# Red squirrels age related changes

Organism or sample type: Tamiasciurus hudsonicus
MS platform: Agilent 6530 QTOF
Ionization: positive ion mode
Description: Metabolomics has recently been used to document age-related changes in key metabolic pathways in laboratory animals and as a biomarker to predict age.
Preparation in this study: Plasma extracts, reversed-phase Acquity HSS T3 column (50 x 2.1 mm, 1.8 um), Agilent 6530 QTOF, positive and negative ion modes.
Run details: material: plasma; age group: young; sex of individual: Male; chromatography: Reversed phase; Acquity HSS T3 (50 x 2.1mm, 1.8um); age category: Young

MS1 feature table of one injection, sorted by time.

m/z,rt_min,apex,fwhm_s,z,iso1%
187.094,4.23,8.9e3,6,-,-
158.003,4.25,4.5e3,100,-,-
236.128,4.27,1.2e4,5,1,15
139.074,4.30,3.2e3,5,-,-
268.154,4.30,2.8e3,7,-,-
246.170,4.31,2.9e3,6,-,-
246.168,4.32,3.1e3,6,-,-
224.095,4.34,7.3e3,5,-,-
246.074,4.34,5.5e3,6,-,-
288.108,4.35,6.0e3,9,-,-
175.531,4.37,3.9e3,9,2,34
220.119,4.38,3.0e3,6,-,-
182.079,4.39,4.9e3,10,-,-
160.097,4.39,4.8e3,9,-,-
244.065,4.40,7.3e3,5,-,-
189.019,4.40,4.9e3,5,1,10
196.097,4.40,4.9e3,5,-,-
187.107,4.41,5.9e3,6,-,-
211.060,4.41,5.3e3,8,-,-
261.144,4.44,2.8e3,8,1,19
157.084,4.46,1.0e4,5,1,9
135.101,4.47,2.6e3,5,-,-
210.045,4.48,5.4e3,9,-,-
267.044,4.49,3.4e3,6,-,-
146.063,4.49,3.0e3,4,-,-
175.035,4.50,3.9e3,10,-,-
284.150,4.50,3.5e3,7,-,-
226.016,4.50,4.0e3,8,-,-
225.104,4.51,7.5e3,4,-,-
195.066,4.51,2.8e3,6,-,-
183.111,4.55,2.8e3,4,1,13
225.120,4.56,3.4e3,5,-,-
298.097,4.57,1.6e4,5,1,16
245.046,4.57,1.0e4,6,-,-
223.065,4.57,5.0e3,6,-,-
198.048,4.60,2.6e3,4,-,-
251.140,4.66,4.7e3,6,-,-
151.073,4.70,1.0e4,5,1,9
172.977,4.70,8.4e3,100,-,-
248.118,4.70,8.2e3,7,-,-
111.081,4.70,2.6e3,5,-,-
155.070,4.80,8.7e3,9,1,14
153.052,4.85,4.2e3,7,-,-
210.045,4.89,6.0e3,10,-,-
267.043,4.89,3.3e3,7,1,21
233.059,4.89,2.7e3,9,-,-
226.017,4.90,4.2e3,9,1,23
175.034,4.90,4.4e3,9,-,-
242.061,4.90,3.1e3,9,-,-
226.107,4.91,6.6e3,5,-,-
251.072,4.91,2.7e3,8,-,-
226.016,4.92,4.6e3,9,-,-
155.013,4.94,3.3e3,7,-,-
381.106,4.94,3.2e3,5,-,-
261.041,4.95,1.4e4,5,-,-
239.149,4.96,7.2e3,6,1,14
130.159,4.97,7.0e3,5,1,10
213.074,4.99,9.4e3,5,1,15
173.080,4.99,4.1e3,5,-,-
366.125,5.00,4.0e3,5,1,27
183.099,5.01,6.3e3,11,1,14
138.054,5.01,3.6e3,5,-,-
190.050,5.06,7.8e3,9,-,-
229.067,5.06,3.1e3,6,-,-
275.140,5.14,1.3e4,5,1,21
295.129,5.17,8.7e3,7,1,18
197.079,5.20,2.7e3,7,-,-
167.014,5.20,2.7e3,55,-,-
259.087,5.26,5.6e3,5,-,-
110.009,5.26,3.3e3,100,-,-
84.960,5.28,1.0e4,101,-,-
192.106,5.28,3.1e3,5,-,-
126.976,5.35,3.8e3,99,-,-
182.994,5.41,3.8e3,3,-,-
142.974,5.41,2.8e3,15,-,-
126.985,5.42,2.9e3,6,-,-
227.133,5.44,2.6e3,3,-,-
273.078,5.46,3.3e3,5,-,-
65.047,5.46,2.8e3,5,-,-
93.055,5.47,1.0e4,6,1,8
274.084,5.47,4.7e3,5,1,30
206.058,5.49,7.7e3,7,-,-
138.063,5.50,1.7e4,6,-,-
120.054,5.50,1.5e4,6,-,-
211.103,5.56,2.9e3,7,-,-
126.986,5.59,3.2e3,8,-,-
155.073,5.66,1.2e4,5,-,-
115.080,5.66,8.0e3,5,-,-
217.045,5.66,3.1e3,4,-,-
61.012,5.67,4.9e3,5,-,-
69.074,5.67,4.9e3,6,-,-
287.164,5.70,3.9e3,6,2,30
386.211,5.71,3.9e3,4,1,26
323.077,5.76,1.1e4,7,1,17
176.073,5.76,3.0e3,6,-,-
409.141,5.77,1.1e4,4,1,25
116.520,5.77,8.2e3,5,-,-
137.034,5.77,7.1e3,5,-,-
232.035,5.78,3.9e3,6,-,-
252.089,5.84,4.6e3,6,-,-
143.071,5.87,5.2e3,5,-,-
125.061,5.88,4.6e3,6,-,-
185.115,5.92,2.9e3,5,-,-
158.005,5.93,4.3e3,195,-,-
212.091,5.95,2.8e3,6,-,-
190.109,5.95,2.7e3,6,-,-
257.101,6.07,8.3e3,5,-,-
283.177,6.12,9.0e3,5,1,14
300.203,6.12,4.3e3,5,1,18
161.067,6.13,2.6e3,6,2,23
211.095,6.23,3.0e3,5,-,-
320.110,6.25,4.0e3,5,-,-
318.111,6.26,1.3e4,5,-,-
300.101,6.26,6.7e3,5,1,17
416.218,6.30,6.4e3,6,1,27
260.186,6.39,9.2e3,4,1,14
137.060,6.43,3.2e3,4,-,-
234.095,6.44,3.2e3,5,-,-
203.139,6.45,6.8e3,4,-,-
130.070,6.45,2.9e3,6,-,-
255.075,6.46,9.1e3,5,1,15
114.128,6.50,1.4e4,5,1,11
385.126,6.50,5.9e3,4,1,25
317.140,6.50,2.8e3,5,1,25
380.171,6.51,3.9e3,4,1,24
171.100,6.54,4.1e3,7,-,-
209.081,6.55,5.7e3,5,-,-
187.096,6.56,2.6e3,5,-,-
239.138,6.57,3.3e3,5,-,-
388.221,6.58,3.0e3,4,2,44
273.086,6.61,4.7e3,5,-,-
118.087,6.67,3.9e3,478,-,-
107.046,6.68,3.3e3,4,-,-
329.139,6.74,6.1e3,5,-,-
369.132,6.75,7.5e3,5,1,27
364.177,6.75,4.7e3,6,1,28
311.129,6.75,3.2e3,5,-,-
283.134,6.75,2.9e3,5,-,-
139.112,6.80,1.2e4,5,1,11
83.050,6.80,2.6e3,5,-,-
243.135,6.83,4.0e3,6,-,-
183.064,6.91,1.3e4,4,1,8
143.068,6.91,4.0e3,7,-,-
143.071,6.91,5.0e3,4,-,-
273.181,6.92,2.6e3,5,-,-
255.128,6.98,6.0e3,5,1,22
156.102,6.98,3.5e3,5,-,-
196.095,6.99,1.0e4,5,-,-
174.112,6.99,8.7e3,5,1,9
275.159,6.99,2.8e3,5,-,-
128.107,7.00,5.2e3,5,-,-
216.063,7.03,2.6e3,4,-,-
215.135,7.13,5.5e3,5,1,17
327.202,7.16,1.0e4,4,1,18
344.228,7.16,9.6e3,4,1,19
183.079,7.16,2.8e3,4,2,24
297.139,7.18,7.7e3,4,1,21
211.129,7.25,3.5e3,5,1,15
116.031,7.26,3.0e3,122,-,-
132.102,7.33,1.1e4,6,1,8
128.108,7.34,1.7e4,6,1,8
86.097,7.34,6.0e3,5,1,7
156.102,7.35,1.3e4,5,1,11
127.046,7.36,3.4e3,6,-,-
215.126,7.44,7.9e3,5,1,14
211.131,7.45,2.9e3,5,-,-
287.159,7.46,2.7e3,5,-,-
242.175,7.46,6.5e3,5,-,-
181.084,7.49,3.3e3,5,-,-
134.040,7.51,2.6e3,177,-,-
311.129,7.56,6.3e3,4,-,-
283.134,7.56,1.6e4,5,1,21
329.141,7.56,1.0e4,5,1,25
228.064,7.56,4.9e3,6,-,-
182.566,7.56,3.0e3,5,-,-
206.082,7.57,7.9e3,5,-,-
215.126,7.59,3.6e3,8,-,-
149.035,7.66,2.7e3,6,-,-
126.978,7.71,4.5e3,133,-,-
377.147,7.75,1.1e4,5,1,28
230.118,7.77,3.3e3,4,-,-
147.058,7.81,1.5e4,5,1,17
181.084,7.81,4.0e3,6,-,-
146.062,7.82,4.7e3,3,-,-
493.111,7.86,3.1e3,5,1,34
230.079,7.88,1.5e4,5,1,14
210.110,7.88,8.7e3,4,-,-
170.117,7.88,6.4e3,5,-,-
162.091,7.88,4.6e3,5,-,-
166.086,7.88,4.6e3,6,-,-
190.086,7.88,2.6e3,6,-,-
166.087,7.89,4.4e3,7,-,-
188.127,7.89,3.9e3,4,1,14
239.091,7.91,4.5e3,6,-,-
187.096,7.91,1.1e4,4,-,-
205.107,7.91,3.0e3,4,1,14
500.271,7.97,2.8e3,5,1,25
319.079,8.01,4.5e3,6,-,-
517.766,8.04,9.7e3,4,2,58
388.254,8.06,1.4e4,4,1,18
371.228,8.06,1.0e4,4,1,21
128.107,8.09,4.8e3,8,-,-
269.091,8.11,1.3e4,5,1,18
143.033,8.11,2.8e3,9,-,-
229.099,8.11,2.7e3,6,-,-
194.117,8.13,3.2e3,19,-,-
253.098,8.31,4.9e3,4,-,-
273.086,8.31,2.9e3,6,1,22
251.105,8.31,5.6e3,5,1,15
344.208,8.38,4.3e3,4,1,24
226.106,8.41,3.2e3,9,-,-
204.124,8.41,4.3e3,7,-,-
175.097,8.46,7.0e3,5,-,-
171.102,8.46,3.6e3,5,-,-
127.540,8.46,3.0e3,5,-,-
83.086,8.47,2.9e3,5,-,-
213.046,8.47,2.6e3,4,-,-
610.797,8.56,4.1e3,4,2,70
176.071,8.59,1.3e4,4,-,-
177.071,8.60,3.3e3,6,-,-
198.054,8.61,3.0e3,3,-,-
544.195,8.62,2.9e3,2,1,40
773.231,8.63,4.7e3,8,1,48
386.636,8.65,7.6e3,7,2,54
473.114,8.65,3.1e3,4,1,29
483.123,8.65,2.9e3,8,1,34
366.126,8.66,1.8e4,6,1,17
271.081,8.66,1.2e4,4,1,15
347.150,8.66,6.3e3,6,1,25
237.129,8.66,4.3e3,4,-,-
255.125,8.66,2.6e3,3,-,-
385.105,8.67,8.5e3,5,1,21
301.144,8.67,6.9e3,6,1,25
297.149,8.67,6.1e3,6,1,25
885.333,8.67,5.7e3,4,2,125
747.211,8.67,4.9e3,6,1,44
737.255,8.67,4.7e3,6,1,51
237.126,8.67,4.7e3,6,1,25
387.135,8.67,4.1e3,6,2,28
221.132,8.67,4.1e3,6,1,26
675.277,8.67,3.2e3,5,1,50
249.100,8.67,2.7e3,3,-,-
720.253,8.67,2.7e3,5,2,84
361.164,8.67,2.6e3,5,1,28
299.164,8.67,1.1e4,5,1,27
213.566,8.67,3.6e3,8,-,-
447.074,8.67,3.3e3,7,1,30
366.624,8.68,8.2e3,7,-,-
203.079,8.68,5.0e3,7,-,-
473.114,8.69,3.0e3,4,-,-
234.079,8.70,9.5e3,9,-,-
431.103,8.70,5.6e3,9,-,-
741.243,8.70,3.0e3,7,2,79
212.090,8.71,1.0e4,5,-,-
427.091,8.71,8.5e3,8,1,25
213.108,8.72,3.4e3,4,-,-
211.096,8.73,6.3e3,5,-,-
269.139,8.74,4.2e3,5,1,26
181.085,8.76,3.0e3,9,-,-
228.064,8.77,3.6e3,5,-,-
206.083,8.77,3.2e3,6,-,-
313.108,8.82,8.8e3,6,1,21
335.090,8.82,6.2e3,6,1,23
432.282,8.87,1.5e4,4,1,21
415.255,8.87,1.1e4,4,1,21
241.106,8.90,4.1e3,7,-,-
238.108,8.91,4.5e3,5,-,-
125.096,9.07,6.5e3,5,-,-
183.099,9.07,9.7e3,5,1,14
143.107,9.07,7.8e3,5,1,12
235.087,9.07,6.3e3,5,2,31
205.568,9.07,3.6e3,5,2,23
97.102,9.07,2.7e3,5,-,-
719.304,9.08,8.7e3,4,1,44
241.158,9.08,7.6e3,5,1,22
349.166,9.08,3.4e3,5,1,31
192.066,9.18,3.0e3,5,-,-
143.960,9.22,3.0e3,38,-,-
923.013,9.28,2.7e3,981,-,-
237.110,9.29,2.7e3,5,-,-
116.029,9.35,3.0e3,303,-,-
212.093,9.44,6.1e3,5,-,-
181.084,9.53,3.1e3,11,-,-
476.307,9.58,1.3e4,4,1,24
459.281,9.58,9.5e3,4,1,24
184.994,9.58,2.9e3,11,-,-
237.111,9.62,2.7e3,5,-,-
174.149,9.70,2.6e3,6,-,-
746.347,9.73,3.1e3,5,-,-
745.349,9.74,7.3e3,4,2,89
172.206,9.76,7.8e3,10,-,-
232.098,9.78,3.7e3,5,1,19
254.082,9.78,2.9e3,3,-,-
253.118,9.82,4.1e3,5,-,-
184.994,9.82,3.3e3,19,-,-
210.111,9.93,6.5e3,5,-,-
195.100,9.93,4.0e3,5,-,-
188.128,9.94,4.1e3,5,-,-
199.129,10.07,6.7e3,4,1,15
199.097,10.18,3.0e3,7,-,-
520.333,10.22,1.1e4,4,1,25
503.307,10.22,8.5e3,4,1,24
208.129,10.22,3.6e3,5,-,-
163.133,10.25,1.5e4,6,1,10
107.071,10.25,4.7e3,5,-,-
207.159,10.27,5.4e3,6,-,-
143.071,10.27,6.0e3,4,-,-
175.096,10.28,6.4e3,6,1,12
203.110,10.29,7.6e3,5,1,16
184.997,10.30,2.9e3,13,-,-
195.101,10.32,3.9e3,6,1,13
207.160,10.39,6.9e3,5,-,-
131.108,10.40,2.9e3,6,-,-
164.107,10.42,4.8e3,6,-,-
186.090,10.43,2.9e3,6,-,-
184.992,10.44,3.4e3,7,-,-
184.995,10.52,2.9e3,4,-,-
207.159,10.53,4.6e3,5,-,-
229.142,10.54,1.7e4,5,1,14
184.993,10.57,3.3e3,4,-,-
285.133,10.57,2.9e3,5,-,-
532.748,10.58,5.3e3,4,2,56
190.086,10.62,6.2e3,5,1,20
227.126,10.66,3.2e3,6,-,-
260.023,10.68,2.6e3,6,-,-
250.150,10.73,2.7e3,5,-,-
250.147,10.75,3.0e3,7,-,-
186.149,10.76,3.5e3,5,-,-
569.316,10.80,1.7e4,4,1,25
564.359,10.80,7.8e3,4,1,25
296.153,10.80,6.4e3,4,2,25
547.333,10.80,6.0e3,4,1,33
179.105,10.82,9.3e3,5,1,10
233.080,10.82,7.2e3,5,1,16
83.051,10.82,4.1e3,5,-,-
285.096,10.83,1.1e4,5,1,16
171.149,10.84,4.0e3,5,-,-
392.704,10.86,3.7e3,5,2,54
337.127,10.87,5.7e3,6,1,15
315.145,10.87,5.4e3,5,1,17
247.095,10.89,4.9e3,5,1,15
189.112,10.96,1.5e4,6,1,11
125.096,10.96,1.2e4,5,-,-
206.139,10.96,8.9e3,6,-,-
227.062,10.96,7.0e3,6,1,12
415.165,10.96,6.1e3,4,1,26
97.101,10.96,4.7e3,5,-,-
283.053,10.96,3.3e3,5,-,-
603.269,10.96,3.2e3,4,-,-
126.093,10.96,2.8e3,3,-,-
134.547,10.97,8.6e3,6,-,-
284.058,10.97,6.4e3,6,-,-
268.087,10.97,5.0e3,5,-,-
421.181,10.97,4.5e3,4,1,23
233.077,10.97,4.4e3,6,-,-
203.128,10.97,3.6e3,6,-,-
153.091,10.97,3.5e3,5,-,-
245.096,10.97,3.2e3,5,-,-
125.542,10.97,2.9e3,5,-,-
245.098,10.97,2.8e3,4,-,-
222.113,10.99,4.2e3,5,-,-
436.212,11.11,2.9e3,5,1,33
201.112,11.14,8.3e3,8,1,16
251.126,11.14,3.3e3,7,-,-
224.106,11.14,3.3e3,6,-,-
218.139,11.15,3.5e3,7,-,-
169.122,11.24,2.7e3,5,-,-
237.110,11.25,3.2e3,6,-,-
209.095,11.26,8.6e3,5,1,14
184.993,11.26,3.7e3,18,1,18
151.051,11.26,3.3e3,5,-,-
155.107,11.28,5.6e3,8,1,12
195.099,11.28,9.2e3,8,1,12
227.126,11.29,1.3e4,9,1,14
504.254,11.29,4.6e3,5,1,39
163.039,11.32,8.0e3,5,1,14
613.341,11.33,8.8e3,4,1,28
318.167,11.33,7.4e3,4,2,31
608.386,11.33,4.6e3,4,1,38
307.174,11.33,4.3e3,5,2,29
591.358,11.33,3.7e3,4,1,32
223.100,11.34,3.4e3,3,-,-
678.289,11.37,7.3e3,5,2,83
457.852,11.37,2.7e3,5,3,79
184.990,11.44,4.1e3,13,-,-
229.142,11.51,8.1e3,5,-,-
207.158,11.52,2.9e3,4,-,-
157.122,11.58,6.7e3,5,1,14
139.112,11.58,6.2e3,5,-,-
197.115,11.59,8.2e3,7,1,15
273.159,11.59,4.9e3,6,-,-
429.174,11.65,3.8e3,6,-,-
211.096,11.74,3.8e3,7,-,-
267.123,11.74,3.1e3,6,-,-
340.178,11.79,6.4e3,4,2,32
329.187,11.79,4.5e3,4,2,34
657.367,11.80,4.6e3,4,1,34
337.700,11.80,2.6e3,5,2,33
191.084,11.86,9.4e3,5,1,19
190.086,11.86,5.0e3,6,-,-
